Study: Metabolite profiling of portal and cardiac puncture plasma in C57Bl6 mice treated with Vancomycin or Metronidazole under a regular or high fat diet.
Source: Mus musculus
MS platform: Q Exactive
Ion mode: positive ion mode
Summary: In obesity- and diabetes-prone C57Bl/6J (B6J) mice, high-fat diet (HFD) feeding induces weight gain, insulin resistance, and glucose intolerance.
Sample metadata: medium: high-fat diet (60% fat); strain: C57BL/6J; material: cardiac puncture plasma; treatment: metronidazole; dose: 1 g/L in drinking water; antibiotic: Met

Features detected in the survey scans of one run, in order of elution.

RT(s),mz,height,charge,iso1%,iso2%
280,361.270,1.7e5,-,-,-
280,81.025,1.2e6,-,-,-
280,240.150,2.2e5,-,-,-
281,154.016,6.8e5,-,-,-
281,337.271,3.7e5,-,-,-
281,214.036,2.1e5,-,-,-
281,126.021,2.3e6,-,-,-
281,226.036,9.7e5,-,-,-
281,282.277,3.6e5,-,-,-
281,480.274,3.3e5,-,-,-
281,208.026,2.9e5,-,-,-
281,464.279,2.5e5,-,-,-
281,184.026,2.2e5,-,-,-
281,171.042,1.9e5,-,-,-
281,168.031,1.5e6,-,-,-
281,198.042,6.9e5,-,-,-
281,210.096,3.2e5,-,-,-
282,198.096,1.5e6,-,-,-
282,180.031,5.7e5,-,-,-
282,139.053,6.7e5,-,-,-
282,342.137,2.0e6,-,-,-
282,157.041,1.8e6,-,-,-
282,162.075,1.3e6,-,-,-
282,344.225,2.6e5,-,-,-
283,284.204,9.3e5,-,-,-
283,240.179,5.0e5,-,-,-
284,160.001,1.0e6,-,-,-
284,160.060,4.3e5,-,-,-
284,157.027,2.5e6,-,-,-
284,160.033,1.8e6,-,-,-
284,168.064,1.3e6,-,-,-
284,408.296,5.3e5,-,-,-
285,640.016,1.2e6,-,-,-
285,697.203,5.3e5,-,-,-
285,83.016,1.1e6,-,-,-
286,77.528,5.0e5,-,-,-
286,130.060,4.8e5,-,-,-
286,218.047,1.0e6,-,-,-
286,160.002,7.8e5,-,-,-
287,240.179,5.4e5,-,-,-
287,161.026,1.1e6,-,-,-
288,159.943,3.5e5,-,-,-
288,239.147,3.1e6,-,-,-
288,101.003,2.3e6,-,-,-
288,408.271,4.3e5,-,-,-
288,157.041,2.3e6,-,-,-
289,159.038,1.7e6,-,-,-
289,391.098,1.4e6,-,-,-
289,233.061,1.1e6,-,-,-
289,256.174,1.1e6,-,-,-
289,158.041,5.6e5,-,-,-
289,151.060,1.1e6,-,-,-
289,300.199,3.4e5,-,-,-
290,408.280,4.0e5,-,-,-
291,157.027,1.5e6,-,-,-
291,83.016,3.8e5,-,-,-
291,160.060,2.8e5,-,-,-
292,160.002,8.2e5,-,-,-
292,175.001,8.4e5,-,-,-
293,151.060,3.6e5,-,-,-
293,273.082,1.5e6,-,-,-
293,139.049,7.3e5,-,-,-
294,295.064,1.2e6,-,-,-
295,335.003,5.2e5,-,-,-
295,239.992,2.2e5,-,-,-
295,181.089,6.5e5,-,-,-
295,160.024,5.0e5,-,-,-
295,121.050,2.4e5,-,-,-
295,138.042,2.6e6,-,-,-
295,160.030,1.6e6,-,-,-
296,366.098,7.2e5,-,-,-
296,199.099,1.2e6,-,-,-
296,427.105,5.5e5,-,-,-
297,85.028,1.5e6,-,-,-
297,163.059,1.3e6,-,-,-
297,127.038,9.8e5,-,-,-
297,533.322,6.6e5,-,-,-
297,145.049,1.9e6,-,-,-
297,307.041,3.9e5,-,-,-
297,136.038,5.0e5,-,-,-
298,137.041,1.2e6,-,-,-
298,162.075,7.2e5,-,-,-
298,410.048,3.3e5,-,-,-
298,244.077,1.2e6,-,-,-
298,160.003,3.8e5,-,-,-
298,137.050,8.3e5,-,-,-
298,386.144,3.4e5,-,-,-
298,144.065,3.1e5,-,-,-
298,196.125,3.1e5,-,-,-
299,136.038,1.1e6,-,-,-
299,97.028,6.2e5,-,-,-
299,616.171,3.9e5,-,-,-
299,383.113,7.1e5,-,-,-
299,640.020,3.4e5,-,-,-
299,154.062,2.9e5,-,-,-
299,344.079,8.2e5,-,-,-
299,219.025,4.9e5,-,-,-
299,651.529,4.6e5,1,29,-
299,270.083,3.1e5,-,-,-
300,154.049,1.9e6,-,-,-
300,629.537,1.5e6,-,-,-
300,625.514,1.1e6,1,61,-
300,609.432,2.5e5,-,-,-
300,292.101,1.9e5,-,-,-
301,630.539,4.7e5,-,-,-
301,227.149,4.4e5,-,-,-
301,689.485,2.8e5,-,-,-
301,613.513,2.1e5,-,-,-
301,532.367,2.0e5,-,-,-
301,551.392,4.3e5,-,-,-
301,623.498,3.3e5,1,19,-
302,580.412,4.3e5,-,-,-
302,79.039,2.4e5,-,-,-
303,599.499,2.2e6,1,45,-
303,522.371,4.1e5,-,-,-
303,551.893,3.0e5,-,-,-
303,136.061,7.7e5,-,-,-
303,162.075,5.6e5,-,-,-
303,342.137,4.3e5,-,-,-
303,147.075,4.3e5,-,-,-
303,130.049,2.3e5,-,-,-
304,240.151,1.9e5,-,-,-
304,661.468,1.8e5,-,-,-
304,256.174,6.2e5,-,-,-
304,601.515,8.3e5,1,44,-
304,474.324,2.5e5,-,-,-
304,603.531,2.1e6,-,-,-
304,136.061,1.3e6,1,5,-
304,660.465,4.3e5,2,93,-
304,172.096,3.4e5,-,-,-
304,605.539,3.1e5,1,17,-
305,522.873,2.4e5,-,-,-
305,152.056,3.2e5,-,-,-
305,604.534,1.1e6,-,-,-
305,269.099,7.3e5,-,-,-
305,147.076,3.8e5,-,-,-
305,342.137,3.3e5,-,-,-
305,493.350,3.0e5,-,-,-
305,466.172,2.4e5,-,-,-
305,151.096,8.2e5,-,-,-
306,114.066,1.8e5,-,-,-
306,631.445,5.5e5,1,32,-
306,577.515,2.8e5,-,-,-
306,575.499,1.3e6,1,43,-
306,493.851,2.1e5,-,-,-
307,190.106,2.1e5,-,-,-
307,456.150,2.4e5,-,-,-
307,74.096,1.7e6,-,-,-
307,631.946,4.0e5,2,45,-
307,416.282,3.0e5,-,-,-
307,114.091,2.2e5,-,-,-
307,202.052,2.0e5,-,-,-
308,284.204,3.1e5,-,-,-
308,602.425,7.8e5,1,25,-
308,391.099,2.4e5,-,-,-
308,307.024,2.1e5,-,-,-
309,204.055,2.6e5,-,-,-
309,573.906,3.7e5,2,54,-
310,328.230,2.8e5,-,-,-
310,711.498,2.6e5,2,74,-
310,74.096,2.0e6,-,-,-
310,80.020,1.9e6,-,-,-
310,239.147,1.4e6,-,-,-
310,83.060,9.8e5,-,-,-
310,573.404,5.4e5,1,37,-
310,602.927,3.9e5,-,-,-
310,682.477,3.6e5,1,40,-
310,301.203,2.9e5,-,-,-
311,283.173,1.1e6,-,-,-
311,263.072,4.6e5,1,8,-
311,166.071,3.8e5,-,-,-
311,544.886,2.4e5,-,-,-
311,300.199,2.3e6,-,-,-
311,682.979,4.2e5,1,17,-
311,320.094,3.6e5,1,19,-
311,358.241,2.5e5,1,26,-
311,159.027,2.4e5,-,-,-
311,217.103,2.1e5,-,-,-
311,305.155,1.9e5,-,-,-
311,298.112,9.4e5,-,-,-
311,464.329,2.0e5,2,70,-
311,319.073,1.7e5,-,-,-
312,132.076,1.8e5,-,-,-
312,85.039,2.3e5,-,-,-
313,280.148,7.7e5,1,13,-
313,653.458,5.3e5,2,63,-
313,103.050,2.6e5,-,-,-
313,162.075,2.4e5,-,-,-
313,544.384,4.8e5,-,-,-
313,235.091,1.9e5,-,-,-
313,258.076,4.0e5,-,-,-
313,342.137,2.1e5,-,-,-
314,130.060,4.6e5,-,-,-
314,273.046,6.0e5,-,-,-
314,81.025,3.3e5,-,-,-
314,624.437,5.6e5,2,62,-
314,140.999,4.1e5,-,-,-
315,74.096,2.0e6,-,-,-
315,260.073,4.8e5,1,10,-
315,505.386,2.3e5,2,48,-
315,733.512,2.1e5,1,52,-
316,81.025,4.0e5,-,-,-
316,515.363,3.0e5,2,49,-
316,223.987,2.7e5,-,-,-
316,238.092,2.0e5,-,-,-
317,110.019,1.8e5,-,-,-
317,595.417,5.4e5,2,53,-
317,704.992,2.6e5,-,-,-
318,163.132,5.4e5,-,-,-
318,257.111,2.9e5,-,-,-
319,704.490,3.3e5,-,-,-
319,80.020,1.1e6,-,-,-
319,130.158,1.1e6,-,-,-
319,233.061,4.7e5,1,11,-
320,182.984,8.3e5,-,-,-
320,141.958,4.0e5,-,-,-
320,172.955,2.2e5,-,-,-
320,518.350,1.9e5,1,29,-
320,80.024,2.9e6,-,-,-
320,550.625,1.2e6,1,45,11
320,675.971,3.5e5,-,-,-
321,144.981,8.4e5,-,-,-
321,522.594,2.6e5,1,45,-
321,434.319,2.4e5,-,-,-
321,566.396,3.8e5,1,24,-
321,211.043,3.1e5,-,-,-
321,173.077,3.0e5,-,-,-
321,196.153,3.0e5,-,-,-
321,529.043,2.0e5,-,-,-
322,675.470,4.1e5,-,-,-
322,540.423,1.8e5,1,32,-
323,190.049,7.5e5,1,14,-
323,646.450,4.4e5,2,75,-
323,527.400,2.5e5,2,65,-
323,296.043,2.2e5,-,-,-
323,566.898,2.1e5,-,-,-
323,152.056,2.3e5,-,-,-
323,140.999,4.0e5,-,-,-
323,240.179,3.6e5,1,13,-
324,158.026,1.1e6,-,-,-
324,306.078,4.5e5,1,13,-
324,220.062,1.8e5,-,-,-
324,509.696,2.5e5,3,91,-
324,284.097,3.2e5,-,-,-
324,114.091,2.4e5,-,-,-
325,74.096,2.0e6,-,-,-
325,173.127,1.1e6,-,-,-
325,460.308,2.2e5,1,27,-
325,337.271,2.1e5,1,22,-
325,126.054,1.8e5,-,-,-
325,141.000,3.7e5,-,-,-
325,727.005,2.0e5,1,26,-
326,203.034,3.0e5,-,-,-
326,543.719,1.8e5,3,93,-
326,537.376,2.2e5,-,-,-
326,490.348,1.9e5,-,-,-
326,201.983,1.6e6,1,4,8
326,617.429,4.0e5,2,67,-
326,726.504,2.8e5,1,48,-
326,135.101,2.4e5,-,-,-
327,173.127,1.1e6,-,-,-
327,183.112,5.6e5,1,11,-
327,226.109,2.8e5,-,-,-
327,205.067,2.5e6,1,8,1
327,708.141,1.3e6,1,40,17
327,155.053,9.1e5,1,4,-
328,248.062,4.3e5,1,13,11
328,465.166,2.9e5,-,-,-
328,260.051,2.2e5,-,-,-
328,122.096,3.8e5,1,10,-
328,181.052,6.2e5,-,-,-
328,312.128,3.6e5,1,16,-
328,697.483,3.4e5,1,34,-
329,524.371,2.3e5,3,90,-
329,133.071,1.9e5,-,-,-
329,215.092,1.7e6,1,4,-
329,226.081,1.3e6,-,-,-
329,222.096,9.6e5,1,10,-
329,588.409,2.7e5,-,-,-
329,138.054,1.9e5,-,-,-
329,774.536,1.3e6,1,48,-
329,781.586,3.3e5,-,-,-
329,697.984,2.6e5,-,-,-
329,112.050,2.4e5,-,-,-
329,798.533,1.8e5,1,52,-
329,86.282,2.0e5,-,-,-
330,217.153,2.0e5,1,10,-
330,204.085,1.3e6,1,9,-
330,140.106,2.4e5,-,-,-
330,772.520,1.8e5,1,56,-
330,290.083,1.8e5,-,-,-
330,126.054,1.7e5,-,-,-
330,214.084,2.3e5,-,-,-
330,144.065,2.1e5,-,-,-
331,668.463,3.3e5,2,77,-
331,325.355,2.0e5,-,-,-
331,788.514,1.9e5,1,53,-
331,168.122,1.9e5,-,-,-
331,83.168,2.3e5,-,-,-
331,136.061,7.2e5,-,-,-
332,770.502,1.8e5,1,41,-
332,549.413,2.7e5,1,24,-
332,790.531,1.4e6,1,50,-
332,588.911,1.9e5,-,-,-
332,344.225,1.8e6,1,17,3
333,724.521,2.4e6,1,51,-
333,792.546,1.9e6,1,50,19
333,136.061,1.7e6,1,5,-
333,360.336,1.1e6,1,25,-
333,505.024,2.7e5,-,-,-
333,327.199,2.6e5,-,-,-
333,387.355,2.1e5,1,31,-
334,766.530,3.1e6,1,45,-
334,782.598,8.4e5,1,46,16
334,267.153,7.2e5,-,-,-
334,388.391,4.5e5,1,34,-
334,362.333,3.6e5,-,-,-
334,85.393,2.3e5,-,-,-
334,505.358,2.0e5,-,-,-
334,141.958,1.8e5,-,-,-
334,428.246,3.5e5,1,26,-
334,749.018,1.7e5,-,-,-
335,186.075,3.3e5,-,-,-
335,84.945,1.8e5,-,-,-
335,762.499,1.8e5,1,50,-
335,750.536,2.9e6,1,46,-
335,754.567,2.2e6,1,47,14
335,639.442,3.1e5,2,56,-
335,137.045,1.9e5,-,-,-
336,216.084,7.1e5,-,-,-
336,728.552,5.6e5,1,49,-
336,726.537,7.0e5,1,46,-
336,332.307,3.1e5,1,29,30
336,474.202,2.7e5,-,-,-
336,342.370,2.5e5,1,24,-
336,81.017,3.0e6,-,-,-
337,719.496,2.3e5,-,-,-
337,559.388,1.9e5,2,54,-
337,539.381,1.8e5,-,-,-
337,700.521,5.2e5,1,51,-
337,745.492,4.0e5,1,42,11
337,307.163,2.3e5,1,20,-
338,276.068,1.1e6,1,13,5
338,610.421,2.2e5,2,72,-
338,719.998,1.9e5,-,-,-
338,742.532,2.4e6,1,48,-
338,758.597,4.0e5,1,53,-
338,82.726,2.1e5,-,-,-
339,366.289,5.6e5,1,29,32
339,185.127,4.7e5,-,-,-
339,173.091,2.1e5,-,-,-
339,393.308,1.9e5,1,23,-
339,690.977,2.3e5,2,45,-
339,539.047,2.2e5,-,-,-
339,730.568,1.4e6,1,50,-
339,519.699,2.2e5,-,-,-
340,140.999,3.6e5,-,-,-
340,348.323,2.1e5,1,30,-
340,732.583,6.5e5,1,45,12
340,520.034,2.4e5,3,47,-
340,760.612,1.9e5,1,48,-
340,716.516,2.8e6,1,45,26
340,690.475,2.9e5,-,-,-
341,677.241,4.4e5,1,32,-
341,702.537,3.5e5,-,-,-
341,571.425,2.9e5,2,76,-
341,270.313,4.6e5,1,25,-
341,704.552,2.8e5,1,44,-
342,81.017,2.8e6,-,-,-
342,74.096,2.4e6,-,-,-
342,340.355,1.5e6,1,22,2
343,254.158,3.0e5,1,13,-
343,661.456,2.6e5,2,76,-
343,500.352,2.4e5,3,90,-
344,130.158,1.4e6,-,-,-
344,374.339,3.9e5,1,34,-
344,361.271,4.2e5,1,20,-
344,262.178,3.6e5,1,18,-
344,468.438,5.2e5,1,32,6
344,621.298,1.9e5,1,34,-
345,157.060,1.1e6,1,7,-
345,231.082,1.9e5,-,-,-
345,242.282,2.9e5,1,23,-
345,256.298,2.3e5,-,-,-
346,553.722,1.7e5,1,28,-
346,632.434,1.7e5,2,67,-
346,417.072,2.4e5,1,17,-
347,144.981,7.7e5,-,-,-
347,534.375,2.2e5,3,91,-
347,440.407,9.6e5,1,34,5
347,312.324,3.8e5,-,-,-
347,314.339,2.1e5,1,20,-
347,286.308,2.4e5,1,23,-
348,346.308,1.7e6,1,24,3
348,496.204,3.0e5,1,38,-
348,712.488,2.2e5,2,76,-
348,495.212,2.6e6,1,10,4
348,516.191,9.3e5,1,29,5
348,112.050,4.1e5,-,-,-
348,258.107,3.6e5,-,-,-
